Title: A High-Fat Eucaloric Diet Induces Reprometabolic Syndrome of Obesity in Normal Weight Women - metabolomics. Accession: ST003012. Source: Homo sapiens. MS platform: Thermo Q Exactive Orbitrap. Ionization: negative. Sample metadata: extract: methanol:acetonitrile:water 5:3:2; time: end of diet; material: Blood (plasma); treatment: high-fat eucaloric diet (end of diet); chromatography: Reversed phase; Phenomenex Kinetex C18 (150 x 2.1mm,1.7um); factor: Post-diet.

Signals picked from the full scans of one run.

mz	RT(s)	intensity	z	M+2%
123.030	248	3.4e4	-	-
178.950	248	3.4e4	-	-
188.009	248	1.3e5	-	-
156.907	248	3.4e4	-	-
236.992	249	3.4e5	-	-
238.989	249	5.9e4	-	-
114.987	249	5.9e4	-	-
142.061	249	4.0e4	-	-
116.934	249	3.6e4	-	-
170.978	249	3.2e4	-	-
152.046	249	1.9e5	-	-
159.014	249	9.9e4	-	-
192.077	249	7.8e4	-	-
237.992	249	5.8e4	-	-
177.041	249	5.0e4	-	-
156.962	249	3.5e4	-	-
221.068	249	3.0e4	-	-
189.041	249	2.9e4	-	-
156.077	249	2.6e4	-	-
204.077	249	2.5e4	-	-
230.068	249	2.5e4	-	-
197.067	249	2.3e4	-	-
256.946	249	3.6e4	-	-
196.977	249	2.9e4	-	-
198.931	249	2.7e4	-	-
254.949	250	1.7e5	-	-
224.974	250	1.7e5	-	-
117.003	250	5.3e4	-	-
198.918	250	3.9e4	-	-
149.071	250	3.4e4	-	-
173.994	250	1.5e5	1	-
242.930	250	6.3e4	-	-
149.035	250	6.1e4	-	-
117.932	250	2.9e4	-	-
98.035	250	1.8e5	-	-
223.977	250	1.4e5	-	-
94.028	250	1.4e5	-	-
162.954	250	1.1e5	-	-
159.978	250	9.9e4	-	-
165.041	250	5.5e4	-	-
336.958	250	3.8e4	-	-
212.937	250	3.8e4	-	-
148.949	250	2.8e4	-	-
96.027	250	2.6e4	-	-
189.013	250	2.4e4	-	-
99.055	250	2.4e4	-	-
272.959	251	4.5e4	-	-
300.900	251	3.3e4	-	-
158.892	252	3.2e5	-	-
240.933	252	3.0e5	-	-
140.045	252	2.6e5	-	-
238.870	252	2.5e5	-	-
174.991	252	2.5e5	-	-
180.965	252	2.1e5	1	20
130.982	252	2.0e5	-	-
144.998	252	1.9e5	-	-
210.958	252	1.9e5	-	-
234.872	252	1.9e5	-	-
189.007	252	1.7e5	-	-
236.870	252	1.4e5	-	-
96.976	252	1.4e5	-	-
134.959	252	1.1e5	-	-
135.019	252	9.8e4	-	-
169.061	252	9.3e4	-	-
152.970	252	7.5e4	-	-
241.933	252	5.9e4	-	-
85.039	252	5.6e4	-	-
184.903	252	4.9e4	-	-
124.039	252	4.8e4	-	-
116.961	252	3.2e4	-	-
262.881	252	3.1e4	-	-
274.957	252	3.0e4	-	-
255.949	252	2.9e4	-	-
230.948	252	2.9e4	-	-
352.935	252	2.7e4	-	-
122.043	252	2.6e4	-	-
258.906	252	2.5e4	-	-
146.995	252	2.4e4	-	-
164.895	252	3.5e5	-	-
161.893	252	3.3e5	-	-
240.871	252	3.1e5	-	-
237.871	252	2.0e5	-	-
209.961	252	1.4e5	-	-
239.871	252	1.3e5	-	-
194.981	252	1.3e5	-	-
242.873	252	1.2e5	-	-
203.990	252	5.8e4	-	-
218.006	252	4.3e4	-	-
258.943	252	3.8e4	-	-
223.083	252	3.2e4	-	-
260.942	252	2.9e4	-	-
192.948	252	2.9e4	-	-
140.939	252	2.4e4	-	-
146.054	252	2.4e4	-	-
122.024	252	4.5e4	-	-
100.924	252	2.3e4	-	-
142.943	253	1.8e4	-	-
146.960	254	3.9e5	-	-
160.976	254	3.5e5	-	-
139.050	254	1.8e5	-	-
132.981	254	8.2e4	-	-
150.889	254	3.0e4	-	-
125.928	254	2.7e4	-	-
199.062	254	2.4e4	-	-
149.071	254	2.4e4	-	-
195.052	254	2.1e4	-	-
238.954	255	1.2e5	-	-
196.943	255	7.9e4	-	-
256.910	255	5.4e4	-	-
252.970	255	4.1e4	-	-
184.072	255	3.6e4	-	-
92.013	255	2.6e4	-	-
239.078	255	2.2e4	-	-
260.902	255	5.4e4	-	-
200.880	255	4.8e4	-	-
214.896	255	3.5e4	-	-
270.926	255	3.1e4	-	-
206.980	255	2.5e4	-	-
300.900	255	1.9e4	-	-
131.045	255	2.3e4	-	-
90.026	255	1.7e4	-	-
90.970	256	4.6e4	-	-
224.938	256	1.8e5	-	-
118.965	256	1.3e5	-	-
150.937	256	8.0e4	-	-
178.932	256	7.0e4	-	-
246.887	256	5.7e4	-	-
189.974	256	5.4e4	-	-
172.885	256	4.6e4	-	-
121.003	256	3.5e4	-	-
209.068	256	3.5e4	-	-
192.964	256	3.4e4	-	-
130.956	256	2.4e4	-	-
189.041	256	2.3e4	-	-
215.914	256	1.7e4	-	-
116.924	257	1.1e5	-	-
262.819	257	2.3e4	-	-
126.038	257	2.1e4	-	-
164.926	257	2.0e4	-	-
220.084	258	1.9e4	-	-
194.056	258	4.5e4	-	-
102.987	258	1.6e4	-	-
96.976	258	9.4e4	-	-
256.866	258	2.8e4	-	-
178.942	258	2.4e4	-	-
165.018	258	1.8e4	-	-
198.051	259	2.1e4	-	-
235.083	259	1.7e4	-	-
122.043	259	1.6e4	-	-
316.877	259	1.4e4	-	-
100.998	259	1.6e5	-	-
140.939	259	2.1e4	-	-
161.012	259	2.0e4	-	-
206.068	259	1.7e4	-	-
139.943	259	1.7e4	-	-
210.900	259	1.6e4	-	-
256.946	259	1.5e4	-	-
117.931	260	3.2e4	-	-
186.051	260	1.9e4	-	-
270.943	260	1.7e4	-	-
228.915	261	2.3e4	-	-
117.932	261	2.3e4	-	-
142.943	261	2.0e4	-	-
250.867	261	2.0e4	-	-
145.923	261	1.7e4	-	-
183.052	261	1.5e4	-	-
145.032	262	1.5e4	-	-
168.948	262	4.0e4	-	-
183.934	262	1.6e4	-	-
116.948	262	1.4e4	-	-
192.928	263	1.9e4	-	-
241.870	263	1.8e4	-	-
207.105	263	1.7e4	-	-
125.928	263	1.6e4	-	-
185.056	263	1.6e4	-	-
92.964	263	1.5e4	-	-
111.007	264	1.5e4	-	-
161.012	264	1.5e4	-	-
155.056	264	1.5e4	-	-
110.071	265	1.4e4	-	-
118.926	265	2.5e5	-	-
114.055	265	1.3e4	-	-
173.082	265	1.3e4	-	-
253.866	265	1.7e4	-	-
135.038	265	1.4e4	-	-
88.039	265	1.4e4	-	-
169.025	265	1.4e4	-	-
254.865	266	2.0e4	-	-
215.914	266	1.6e4	-	-
116.961	266	1.3e4	-	-
173.104	266	1.2e4	-	-
183.040	268	1.1e4	-	-
172.965	269	1.4e4	-	-
188.057	269	1.3e4	-	-
154.974	269	1.2e4	-	-
316.877	269	1.1e4	-	-
117.931	269	1.2e4	-	-
129.018	269	1.1e4	-	-
112.026	269	9.7e3	-	-
129.066	269	9.2e3	-	-
272.861	270	2.7e4	-	-
115.002	270	1.9e4	-	-
250.867	270	1.6e4	-	-
85.998	270	1.1e4	-	-
151.025	270	1.1e4	-	-
136.039	270	9.8e3	-	-
164.082	270	1.1e4	-	-
212.067	270	1.1e4	-	-
147.040	270	1.1e4	-	-
137.023	270	9.5e3	-	-
223.083	271	9.9e3	-	-
118.926	272	1.5e5	-	-
99.990	273	2.1e4	-	-
111.044	274	1.1e4	-	-
289.897	274	9.0e3	-	-
133.922	274	1.4e4	-	-
159.030	274	1.4e4	-	-
172.997	274	9.7e3	-	-
172.965	275	1.4e4	-	-
129.018	275	1.4e4	-	-
156.029	275	1.1e4	-	-
125.023	275	9.6e3	-	-
142.989	276	1.1e4	-	-
214.948	276	1.1e4	-	-
142.013	276	1.0e4	-	-
66.016	276	8.9e3	-	-
128.009	276	1.1e4	-	-
156.990	277	1.4e4	-	-
192.041	277	1.1e4	-	-
256.959	277	9.8e3	-	-
150.946	277	1.2e4	-	-
131.016	277	1.1e4	-	-
174.066	277	9.7e3	-	-
183.077	277	8.9e3	-	-
99.990	278	1.5e4	-	-
183.052	278	1.3e4	-	-
184.036	278	1.3e4	-	-
149.054	278	1.2e4	-	-
141.988	278	1.1e4	-	-
124.998	278	1.1e4	-	-
173.081	278	1.1e4	-	-
233.978	278	9.7e3	-	-
174.933	278	9.7e3	-	-
158.035	278	9.4e3	-	-
270.860	278	1.6e4	-	-
100.022	278	1.4e4	-	-
256.919	278	1.3e4	-	-
201.904	278	1.2e4	-	-
311.902	278	1.1e4	-	-
207.105	278	1.1e4	-	-
93.000	278	9.4e3	-	-
185.154	279	1.1e4	-	-
118.926	280	1.4e5	-	-
129.018	280	1.0e4	-	-
96.027	281	1.4e4	-	-
370.869	281	1.2e4	-	-
187.072	281	1.2e4	-	-
158.045	281	1.1e4	-	-
124.998	281	1.1e4	-	-
117.932	281	9.9e3	-	-
171.019	281	9.4e3	-	-
221.068	282	1.3e4	-	-
344.006	282	1.1e4	-	-
185.056	282	1.0e4	-	-
138.038	282	9.9e3	-	-
190.062	282	9.5e3	-	-
85.011	282	9.2e3	-	-
176.057	282	8.8e3	-	-
172.965	282	1.3e4	-	-
269.861	282	1.2e4	-	-
141.988	282	9.7e3	-	-
172.949	284	1.3e4	-	-
235.953	284	1.0e4	-	-
266.862	284	1.0e4	-	-
115.998	284	9.2e3	-	-
277.996	286	1.2e4	-	-
198.901	286	1.1e4	-	-
93.000	286	1.0e4	-	-
165.077	286	9.7e3	-	-
350.861	287	9.6e3	-	-
256.959	287	9.4e3	-	-
131.035	287	2.0e4	-	-
155.009	287	1.5e4	-	-
159.030	287	1.1e4	-	-
247.886	287	1.1e4	-	-
112.026	287	1.1e4	-	-
125.046	287	9.3e3	-	-
118.926	288	1.4e5	-	-
218.950	288	1.1e4	-	-
262.927	288	9.4e3	-	-
129.018	288	9.2e3	-	-
116.924	289	3.0e4	-	-
185.056	289	9.7e3	-	-
164.082	289	9.5e3	-	-
136.969	290	9.9e3	-	-
94.982	291	2.0e4	-	-
254.949	291	1.2e4	-	-
172.965	291	1.2e4	-	-
137.966	291	1.1e4	-	-
180.972	291	1.1e4	-	-
156.029	291	1.0e4	-	-
256.959	291	9.7e3	-	-
199.919	291	9.7e3	-	-
200.067	291	9.5e3	-	-
75.018	291	9.0e3	-	-
115.002	291	1.5e4	-	-
86.006	291	9.6e3	-	-
185.154	291	9.5e3	-	-
189.041	291	9.3e3	-	-
182.988	291	9.3e3	-	-
207.105	291	9.3e3	-	-
196.936	291	9.2e3	-	-
135.044	294	1.0e4	-	-
105.029	295	9.3e3	-	-
115.998	296	9.6e3	-	-
199.919	297	1.2e4	-	-
247.886	298	1.0e4	-	-
234.932	298	1.0e4	-	-
